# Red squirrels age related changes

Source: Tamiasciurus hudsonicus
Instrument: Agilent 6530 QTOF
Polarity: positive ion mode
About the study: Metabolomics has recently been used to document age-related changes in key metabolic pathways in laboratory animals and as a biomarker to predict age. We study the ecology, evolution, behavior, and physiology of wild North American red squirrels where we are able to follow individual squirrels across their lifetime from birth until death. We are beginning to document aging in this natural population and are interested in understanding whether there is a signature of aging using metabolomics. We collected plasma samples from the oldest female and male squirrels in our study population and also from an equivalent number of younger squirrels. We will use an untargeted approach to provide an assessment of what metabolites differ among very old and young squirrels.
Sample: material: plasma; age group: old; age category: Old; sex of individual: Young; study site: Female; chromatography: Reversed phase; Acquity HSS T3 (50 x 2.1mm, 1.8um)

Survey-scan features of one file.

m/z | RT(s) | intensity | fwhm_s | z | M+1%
269.176 | 1078 | 5.8e3 | 5 | 1 | 14
251.164 | 1078 | 5.0e3 | 5 | 1 | 15
221.152 | 1079 | 4.5e3 | 5 | 1 | 15
421.274 | 1080 | 4.5e3 | 5 | 1 | 39
453.302 | 1081 | 1.1e4 | 5 | 1 | 34
417.279 | 1081 | 4.2e3 | 5 | 1 | 37
403.263 | 1081 | 3.3e3 | 5 | 1 | 35
519.329 | 1082 | 6.3e3 | 5 | 1 | 33
479.336 | 1082 | 4.6e3 | 5 | 1 | 35
140.988 | 1082 | 2.7e3 | 5 | - | -
814.836 | 1082 | 2.6e3 | 5 | - | -
815.340 | 1082 | 5.0e3 | 5 | - | -
815.085 | 1082 | 4.8e3 | 6 | 2 | 82
409.259 | 1083 | 4.9e3 | 5 | - | -
815.332 | 1083 | 4.8e3 | 6 | - | -
356.280 | 1083 | 1.2e4 | 5 | 1 | 27
368.280 | 1083 | 7.7e3 | 5 | 1 | 30
550.316 | 1085 | 2.9e3 | 5 | - | -
280.191 | 1086 | 3.4e3 | 4 | - | -
229.088 | 1087 | 6.7e3 | 5 | 1 | 18
344.280 | 1087 | 2.5e3 | 5 | 1 | 28
267.160 | 1088 | 6.1e3 | 4 | 1 | 19
283.189 | 1088 | 4.3e3 | 6 | - | -
241.179 | 1088 | 3.4e3 | 5 | 1 | 20
129.128 | 1088 | 3.4e3 | 5 | - | -
227.167 | 1089 | 2.7e3 | 5 | - | -
281.175 | 1089 | 3.2e3 | 5 | 1 | 26
111.117 | 1089 | 2.5e3 | 6 | - | -
309.205 | 1090 | 8.3e3 | 5 | 1 | 20
281.179 | 1090 | 3.0e3 | 7 | - | -
129.982 | 1091 | 3.0e3 | 76 | - | -
143.961 | 1092 | 8.5e3 | 10 | - | -
126.978 | 1095 | 1.0e4 | 549 | - | -
225.147 | 1095 | 6.9e3 | 5 | 1 | 18
297.187 | 1095 | 2.9e3 | 4 | 1 | 27
140.995 | 1096 | 2.9e3 | 4 | - | -
291.127 | 1097 | 4.0e3 | 6 | - | -
357.205 | 1098 | 9.2e3 | 6 | 1 | 23
155.143 | 1098 | 3.4e3 | 5 | 1 | 17
289.142 | 1099 | 1.2e4 | 5 | 1 | 18
